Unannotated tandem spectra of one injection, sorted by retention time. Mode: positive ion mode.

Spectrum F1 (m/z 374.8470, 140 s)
70.0633 28
84.0789 100
129.0993 64
175.1153 36
189.0839 49
217.0771 33
240.1295 29
321.1495 46
356.1419 32
373.1654 42

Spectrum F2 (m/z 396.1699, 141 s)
84.0784 9
102.0499 8
120.0782 100
121.0799 10
148.0569 29
159.0898 9
176.1023 52
221.1232 16
222.1269 9
249.1068 9

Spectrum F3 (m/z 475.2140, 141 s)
70.0637 16
150.0547 20
183.1094 9
199.1039 100
200.1073 10
201.1195 27
227.0984 95
228.1018 12
249.1220 11
326.1662 13

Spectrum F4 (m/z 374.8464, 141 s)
70.0636 35
84.0790 100
129.0989 71
162.0719 31
175.1155 28
189.0831 50
217.0776 32
240.1311 32
321.1512 44
373.1669 49

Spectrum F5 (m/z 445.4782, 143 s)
84.0421 46
84.0790 25
102.0524 28
104.0495 16
120.0783 48
129.0994 100
134.0406 17
148.0569 21
205.0919 17
253.1604 16

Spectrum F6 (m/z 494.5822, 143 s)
84.0789 24
129.0620 20
129.0988 100
136.0723 25
169.0579 16
171.1462 29
182.0775 30
186.0845 27
216.0953 22
397.2000 19

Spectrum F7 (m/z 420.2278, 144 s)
70.0639 13
84.0422 13
84.0784 19
129.0991 92
130.0470 37
136.0727 100
141.0984 12
147.0725 13
169.0939 22
240.1300 28

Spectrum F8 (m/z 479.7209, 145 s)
116.0677 59
129.0987 68
136.0727 100
143.0790 24
148.0565 54
161.0884 40
219.0924 23
233.1237 82
261.1172 41
332.1537 23

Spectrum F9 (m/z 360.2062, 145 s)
72.0791 15
84.0429 20
86.0937 11
102.0522 29
110.0685 18
138.0892 21
156.0986 21
183.1093 87
197.1245 13
201.1194 100

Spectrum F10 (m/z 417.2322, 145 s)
84.0428 24
84.0786 22
110.0683 32
129.0989 100
130.0462 46
136.0721 72
147.0726 15
169.0932 18
231.1188 18
240.1292 27

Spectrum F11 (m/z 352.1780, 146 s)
86.0946 38
112.0839 27
136.0723 100
165.0506 48
182.0768 88
193.0932 38
239.0980 37
255.1395 52
272.1664 70
300.1605 50

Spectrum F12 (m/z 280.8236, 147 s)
70.0635 20
84.0417 28
84.0780 30
110.0682 100
120.0772 35
129.0974 13
130.0455 21
166.0588 19
176.1128 10
217.1292 10

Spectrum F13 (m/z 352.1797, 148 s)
86.0944 48
123.0409 10
136.0722 100
137.0754 9
143.1138 9
147.0401 8
165.0508 56
182.0769 77
193.0929 28
239.0968 24

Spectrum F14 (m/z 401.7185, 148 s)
84.0787 60
129.0986 84
130.0466 51
136.0722 84
147.0730 87
181.1290 48
233.1228 45
244.1245 100
281.1913 42
299.2014 57

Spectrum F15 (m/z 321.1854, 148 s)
70.0629 11
84.0789 38
110.0684 100
120.0780 19
129.0990 11
166.0569 34
178.1301 15
223.1507 14
234.1181 21
263.1359 18

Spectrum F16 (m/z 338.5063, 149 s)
70.0635 20
84.0783 22
110.0685 100
120.0784 22
129.0988 28
130.0828 15
147.1097 21
217.1273 9
244.1600 35
266.1566 10

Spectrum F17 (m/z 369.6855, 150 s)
84.0420 20
112.0834 33
120.0769 100
129.0992 34
155.1140 24
166.0814 32
173.1240 79
239.1453 42
241.1229 30
357.2182 33

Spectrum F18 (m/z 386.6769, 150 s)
70.0634 9
123.0408 10
136.0722 78
165.0507 20
185.0895 10
209.0983 15
227.1088 100
228.1116 10
244.1349 65
379.2009 27

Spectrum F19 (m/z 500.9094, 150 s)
110.0684 100
129.0986 66
178.1297 29
223.1501 92
251.1439 31
321.1493 22
361.1888 28
411.7181 22
488.2365 32
499.1911 71

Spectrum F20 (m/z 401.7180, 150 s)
70.0638 25
84.0417 23
84.0780 22
110.0679 63
129.0990 54
136.0721 100
147.0718 24
178.1299 33
223.1495 32
244.1223 38

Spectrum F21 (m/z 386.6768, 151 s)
70.0634 9
119.0458 9
136.0721 75
165.0503 18
185.0905 11
209.0986 13
227.1087 100
228.1114 12
244.1349 57
379.2007 25

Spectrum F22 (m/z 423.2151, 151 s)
86.0941 74
131.1143 100
136.0721 46
165.0507 25
182.0769 61
208.0923 39
242.1445 23
247.1025 55
292.1229 97
293.1081 59

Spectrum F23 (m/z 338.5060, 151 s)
70.0638 18
84.0788 18
110.0679 100
120.0773 19
129.0984 31
130.0821 12
147.1087 22
217.1281 11
244.1598 36
266.1560 9

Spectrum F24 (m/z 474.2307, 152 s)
84.0786 13
102.0526 12
110.0682 16
120.0776 100
129.0989 21
166.0823 54
231.1192 35
253.1148 16
254.1098 11
463.2659 12

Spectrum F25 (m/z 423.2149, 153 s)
86.0939 96
129.0984 36
131.1144 100
136.0724 90
165.0503 29
182.0771 69
208.0909 40
247.1017 50
292.1225 91
293.1081 48

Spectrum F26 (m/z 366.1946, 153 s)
86.0940 56
123.0404 9
136.0720 69
157.1297 45
165.0505 51
182.0767 100
183.0798 9
185.1239 11
207.1080 7
253.1124 24

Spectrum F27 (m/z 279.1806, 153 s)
70.0635 17
84.0789 32
86.0942 10
112.0834 6
116.0673 23
129.0988 100
130.1011 5
230.1458 8
241.1242 6
256.1587 6

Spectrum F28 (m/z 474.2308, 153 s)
70.0632 14
84.0782 28
120.0782 100
129.0980 57
133.0585 13
147.1096 15
166.0834 17
169.1298 25
231.1177 15
262.1316 19

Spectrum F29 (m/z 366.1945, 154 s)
86.0940 83
123.0404 10
136.0721 89
137.0752 8
157.1299 44
165.0502 66
182.0769 100
183.0789 9
185.1246 10
253.1125 24

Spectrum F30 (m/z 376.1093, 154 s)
116.0131 17
125.0020 22
130.0465 17
145.0569 17
162.0166 12
166.0276 100
199.0671 12
200.0151 16
269.0522 39
283.0680 38

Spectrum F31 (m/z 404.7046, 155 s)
84.0782 30
86.0940 35
110.0668 10
120.0774 100
129.0986 83
132.0979 11
136.0726 37
176.1023 17
201.1200 10
240.1304 10

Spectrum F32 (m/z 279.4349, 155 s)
70.0629 18
84.0785 100
86.0931 22
112.0822 33
115.0826 20
120.0772 38
129.0992 50
227.1076 21
241.1242 43
258.1500 17

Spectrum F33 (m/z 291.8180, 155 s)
84.0789 15
86.0941 11
103.0515 17
110.0682 41
120.0775 100
121.0802 11
122.0686 12
129.0990 19
167.0883 22
176.1140 21

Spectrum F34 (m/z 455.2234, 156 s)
84.0784 28
86.0944 51
129.0984 100
175.1145 28
189.0826 30
239.1449 32
240.1294 53
321.1492 45
373.1656 31
391.1844 46

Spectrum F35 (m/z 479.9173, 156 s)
84.0782 20
101.0687 12
105.0635 22
129.0984 100
136.0710 19
181.0548 9
182.0764 12
216.0923 22
242.1807 14
273.1127 12

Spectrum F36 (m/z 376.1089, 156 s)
84.0424 57
84.0781 71
125.0020 30
129.0984 66
130.0454 62
136.0716 51
144.0608 48
166.0279 100
269.0538 45
283.0689 36

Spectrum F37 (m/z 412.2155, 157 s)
84.0420 100
84.0780 54
86.0937 75
102.0509 42
120.0767 49
129.0982 74
130.0467 87
148.0566 57
185.0985 50
386.8865 43

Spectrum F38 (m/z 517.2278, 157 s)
157.0928 42
185.0872 32
188.0659 78
205.0918 77
224.0968 60
242.1074 100
276.1277 25
285.1482 46
313.1422 54
517.2271 43

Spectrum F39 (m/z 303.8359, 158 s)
72.0790 29
84.0774 19
86.0934 26
110.0675 100
120.0785 23
129.0991 38
132.0976 15
143.1132 29
209.0861 15
270.1122 16

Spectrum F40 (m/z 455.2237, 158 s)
84.0420 25
84.0781 27
86.0942 36
110.0681 86
120.0773 49
129.0979 100
136.0712 45
143.1142 27
215.1340 23
270.1118 33

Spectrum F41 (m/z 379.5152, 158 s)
70.0625 42
84.0786 71
110.0685 62
120.0756 45
129.0980 100
130.0456 32
136.0716 61
157.0923 40
185.0872 37
199.1016 35

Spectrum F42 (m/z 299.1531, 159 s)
70.0632 5
103.0510 17
112.0836 7
120.0770 100
121.0798 9
157.1036 7
185.0982 4
228.0957 5
245.1216 4
287.1425 19

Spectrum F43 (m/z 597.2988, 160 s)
120.0770 10
276.1271 7
277.1112 7
287.1428 25
288.1456 5
304.1688 12
433.2090 9
450.2340 22
451.2372 5
597.2988 100

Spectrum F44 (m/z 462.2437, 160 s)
86.0937 22
119.0776 24
136.0714 29
143.1133 100
171.1078 30
182.0765 18
216.0590 35
237.0806 31
262.0639 38
279.0894 19

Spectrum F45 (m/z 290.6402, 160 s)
70.0623 10
84.0776 14
103.0515 25
112.0827 5
120.0768 100
121.0800 7
129.0977 19
240.1271 5
244.1589 5
287.1396 5

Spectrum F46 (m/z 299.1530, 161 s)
70.0629 5
84.0418 4
103.0509 18
112.0833 7
120.0770 100
121.0802 8
157.1037 6
228.0952 4
245.1218 4
287.1425 16

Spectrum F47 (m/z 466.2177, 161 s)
86.0936 20
136.0715 34
143.1135 100
165.0497 21
171.1077 31
182.0757 18
216.0594 31
237.0803 31
262.0636 40
279.0897 20

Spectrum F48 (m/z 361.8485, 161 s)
84.0421 49
84.0782 23
110.0674 100
120.0768 50
129.0975 67
130.0459 51
136.0719 21
176.1128 39
217.1284 27
226.1128 20

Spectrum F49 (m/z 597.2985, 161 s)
120.0768 14
276.1267 9
277.1101 9
287.1426 31
288.1436 5
304.1696 13
433.2076 10
450.2346 23
451.2368 7
597.2983 100

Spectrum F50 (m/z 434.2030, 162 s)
84.0419 43
102.0518 30
110.0678 23
112.0836 28
120.0767 100
129.0979 43
140.0664 42
166.0812 40
173.1239 40
239.1425 38

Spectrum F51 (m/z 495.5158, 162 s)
84.0415 10
84.0786 33
86.0936 11
102.0523 9
110.0687 10
120.0771 40
129.0981 100
130.1011 10
136.0715 13
231.0946 10

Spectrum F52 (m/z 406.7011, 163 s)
84.0781 24
86.0937 25
110.0677 9
120.0767 16
129.0981 100
130.1009 7
167.0771 17
186.1199 7
214.0950 7
226.1491 20

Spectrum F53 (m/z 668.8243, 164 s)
84.0416 19
101.0677 22
105.0624 26
120.0770 71
129.0981 83
166.0814 73
216.0918 100
242.1797 20
244.1225 25
253.1111 37

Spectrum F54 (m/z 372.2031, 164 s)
70.0632 28
116.0664 34
132.0981 16
197.1232 19
211.1383 15
213.1173 100
214.1208 11
241.1114 16
243.1272 27
257.1424 71

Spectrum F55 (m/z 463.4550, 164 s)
110.0674 13
116.0669 26
120.0769 100
121.0798 8
155.0769 11
161.0871 11
166.0813 34
167.0856 8
187.1021 20
227.1033 8

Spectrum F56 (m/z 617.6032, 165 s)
110.0669 20
116.0669 18
120.0767 98
161.0871 20
166.0813 100
199.1026 19
227.0970 28
265.1483 25
454.1938 17
539.9892 31

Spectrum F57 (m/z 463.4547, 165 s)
110.0677 18
116.0669 33
120.0768 100
121.0792 10
129.0980 11
155.0768 11
161.0877 13
166.0813 32
187.1022 17
227.1024 11

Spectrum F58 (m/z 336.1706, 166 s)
112.0831 17
123.0401 14
136.0712 100
157.1035 19
165.0491 26
182.0759 15
233.1221 19
275.1421 32
292.1684 41
320.1634 21

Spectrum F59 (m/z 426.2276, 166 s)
84.0416 39
86.0938 41
110.0676 65
129.0977 69
130.0593 33
136.0714 52
146.0548 54
159.0870 51
188.0650 100
231.1176 61

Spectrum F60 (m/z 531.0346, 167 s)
86.0933 48
110.0673 89
129.0975 48
226.1116 79
228.0438 47
231.1174 100
251.1486 49
262.0961 52
355.1508 52
519.2997 96

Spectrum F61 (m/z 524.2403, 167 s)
110.0673 34
120.0763 100
121.0795 10
129.0978 31
186.1183 9
197.0972 9
202.0768 8
207.1060 12
225.0915 17
406.1616 9

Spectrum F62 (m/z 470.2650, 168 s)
86.0939 31
110.0677 82
115.0829 34
129.0982 45
132.0970 32
226.1112 31
231.1174 100
246.1558 32
251.1485 35
422.2528 28

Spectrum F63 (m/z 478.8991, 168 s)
84.0783 22
86.0930 23
110.0671 53
120.0764 61
129.0981 100
136.0705 41
166.0807 18
180.0953 15
197.1221 19
231.1172 31

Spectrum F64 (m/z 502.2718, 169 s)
86.0933 23
101.0672 17
129.0610 15
132.0972 25
197.1220 37
215.1322 48
240.0903 24
242.1422 84
243.1268 100
260.1522 25

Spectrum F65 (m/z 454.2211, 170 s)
110.0668 41
120.0766 76
129.0977 100
136.0708 42
155.0858 22
165.0961 25
226.1473 22
266.1167 26
408.2228 21
436.2180 33

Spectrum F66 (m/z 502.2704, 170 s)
86.0930 33
101.0667 22
129.0609 19
132.0966 29
197.1213 41
215.1315 49
240.0895 25
242.1416 83
243.1260 100
260.1514 23

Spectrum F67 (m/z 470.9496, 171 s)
70.0628 13
110.0670 26
120.0762 100
121.0793 9
129.0973 14
143.0758 44
166.0805 32
191.0777 24
227.1026 10
231.1169 16

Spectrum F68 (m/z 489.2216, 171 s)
70.0624 14
84.0774 13
110.0674 11
116.0658 17
129.0974 61
197.1218 12
213.1160 100
214.1185 13
215.1313 24
241.1094 65

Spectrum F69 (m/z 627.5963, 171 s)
110.0673 50
120.0756 89
129.0976 94
143.0764 58
166.0803 100
191.0778 45
226.1111 29
227.0969 30
251.1418 29
302.1245 44

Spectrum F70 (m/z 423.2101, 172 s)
119.0445 6
132.0968 6
136.0704 100
137.0735 10
147.0386 7
181.0907 22
197.1215 8
202.0790 5
242.1416 17
243.1264 10

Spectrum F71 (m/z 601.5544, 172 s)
84.0775 9
129.0974 100
130.0998 9
157.0918 9
216.1267 19
217.1278 8
226.1470 38
266.1521 8
310.1652 11
407.2154 15

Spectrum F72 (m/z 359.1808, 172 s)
84.0410 37
112.0823 36
116.0659 54
130.0446 28
157.1028 32
162.0703 19
213.1164 30
255.1365 70
272.1622 100
300.1564 67

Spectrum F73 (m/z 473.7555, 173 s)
129.0970 22
132.0966 9
136.0704 100
137.0734 10
147.0382 9
169.1273 21
181.0908 18
197.1216 11
239.1417 9
240.1261 12

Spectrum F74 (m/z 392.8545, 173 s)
70.0625 19
84.0775 21
110.0668 100
129.0970 84
136.0704 51
226.1472 24
227.1059 29
244.1326 18
310.1660 23
377.1804 21

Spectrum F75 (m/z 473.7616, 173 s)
129.0990 26
132.0983 9
136.0722 100
137.0753 9
147.0406 9
169.1296 21
181.0930 17
197.1242 11
239.1449 11
240.1296 12

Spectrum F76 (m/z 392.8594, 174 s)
70.0630 17
84.0785 19
110.0684 100
120.0775 16
129.0990 77
136.0722 59
226.1492 17
227.1085 31
244.1352 18
377.1855 16

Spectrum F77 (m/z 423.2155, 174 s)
84.0422 10
86.0941 10
110.0676 17
120.0775 11
129.0987 35
136.0719 100
181.0926 20
231.1178 9
242.1450 16
243.1290 10

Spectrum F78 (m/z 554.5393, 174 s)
84.0424 28
84.0784 55
102.0522 26
120.0775 100
129.0988 94
166.0831 31
239.1446 20
240.1291 22
241.1263 20
538.2499 35

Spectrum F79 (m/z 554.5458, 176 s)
84.0430 19
84.0794 52
102.0534 24
120.0789 88
129.1003 100
136.0738 19
166.0847 34
239.1468 19
241.1264 18
538.2568 26

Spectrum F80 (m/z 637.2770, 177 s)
157.0951 17
169.0950 6
185.0899 34
189.0849 11
217.0797 43
253.1159 26
288.1161 16
350.1678 100
351.1710 22
421.2043 14

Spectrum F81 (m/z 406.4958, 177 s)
70.0643 6
84.0797 41
86.0952 13
110.0698 13
120.0789 47
129.1004 100
130.1031 9
136.0731 10
226.1523 9
231.1223 9

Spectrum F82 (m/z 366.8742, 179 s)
84.0797 36
125.0697 26
127.0845 24
129.1008 100
159.0905 53
244.1640 28
256.1428 45
272.1736 22
284.1374 44
355.1962 22

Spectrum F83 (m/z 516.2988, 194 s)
86.0954 29
116.0690 59
120.0786 32
129.1002 25
132.0998 25
197.1266 57
229.1525 100
242.1482 89
243.1321 63
257.1470 27

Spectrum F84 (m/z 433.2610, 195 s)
86.0953 48
116.0685 25
129.1001 30
132.1007 27
143.1167 26
173.1265 100
197.1265 21
201.1213 53
233.1480 25
242.1471 24

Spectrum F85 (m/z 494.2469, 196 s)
119.0477 8
120.0792 13
129.1007 26
136.0739 100
137.0769 11
147.0421 10
181.0957 12
226.1171 13
240.1327 8
404.1781 9

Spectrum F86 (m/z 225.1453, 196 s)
70.0639 30
86.0951 10
91.0536 5
103.0530 20
112.0854 16
120.0788 100
121.0627 7
121.0817 7
185.1009 6
200.1068 6

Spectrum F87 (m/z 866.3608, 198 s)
136.0740 19
242.1115 12
285.1534 9
313.1481 33
350.1317 8
517.2362 100
518.2391 29
662.2721 17
680.2982 11
866.3611 12

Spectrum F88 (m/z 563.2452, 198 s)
120.0791 100
121.0824 10
136.0739 84
137.0769 8
182.0793 16
207.1108 73
208.1137 10
235.1054 29
283.1415 12
329.1469 37

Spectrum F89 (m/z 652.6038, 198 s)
120.0790 37
129.1004 33
130.0480 33
136.0745 25
147.0742 30
185.0900 44
217.0798 38
267.1313 32
364.1836 100
365.1853 20

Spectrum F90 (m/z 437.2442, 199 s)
119.0498 5
136.0764 100
137.0795 10
146.1184 8
147.0451 6
181.0985 25
197.1302 9
202.0881 5
256.1678 15
257.1531 7

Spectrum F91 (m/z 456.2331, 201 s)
70.0668 18
120.0833 25
129.1049 100
167.0857 87
185.0965 70
217.1392 41
226.1609 68
233.1012 32
310.1845 48
407.2402 47

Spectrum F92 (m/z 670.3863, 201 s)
129.1049 89
200.1076 57
201.0927 53
216.1046 39
216.1405 42
226.1243 57
229.1596 45
258.1527 100
259.1554 58
530.3093 36

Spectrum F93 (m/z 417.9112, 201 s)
84.0824 25
86.0978 34
104.0548 44
129.1052 100
132.1055 16
136.0789 47
169.1379 79
172.1190 45
217.1429 99
226.1616 43

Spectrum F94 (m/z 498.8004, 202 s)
70.0669 20
84.0824 33
86.0985 48
110.0734 34
120.0831 47
129.1050 100
136.0783 94
187.1134 49
226.1255 17
229.1588 22

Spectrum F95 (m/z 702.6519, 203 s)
129.1039 38
130.0518 92
147.0785 100
173.1314 81
201.1269 35
216.1014 19
226.1227 51
354.2202 38
425.2599 31
524.3287 23

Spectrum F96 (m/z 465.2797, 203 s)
86.0974 13
110.0727 19
120.0820 11
129.1041 19
131.0827 8
136.0777 100
137.0805 10
156.0784 8
193.1006 19
295.1716 8

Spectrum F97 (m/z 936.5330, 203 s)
226.1228 25
354.2195 30
515.2925 26
732.4461 25
781.9799 35
782.4816 29
932.5641 25
933.0677 55
933.5705 33
936.5314 100

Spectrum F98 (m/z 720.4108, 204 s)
129.1040 36
173.1313 100
200.1065 77
201.0909 77
201.1266 41
218.1172 40
226.1226 61
354.2206 55
425.2587 41
524.3290 34

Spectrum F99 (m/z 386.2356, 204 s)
70.0662 18
116.0722 24
129.1043 13
146.1201 19
197.1318 21
211.1479 23
213.1268 100
241.1219 18
257.1541 16
271.1703 73

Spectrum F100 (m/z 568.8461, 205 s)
120.0819 18
129.1040 23
136.0773 26
213.0907 20
226.1223 42
230.1174 100
231.1198 15
242.1536 15
339.2097 26
468.2541 37

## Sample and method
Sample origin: Mus musculus
MS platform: impact
Method: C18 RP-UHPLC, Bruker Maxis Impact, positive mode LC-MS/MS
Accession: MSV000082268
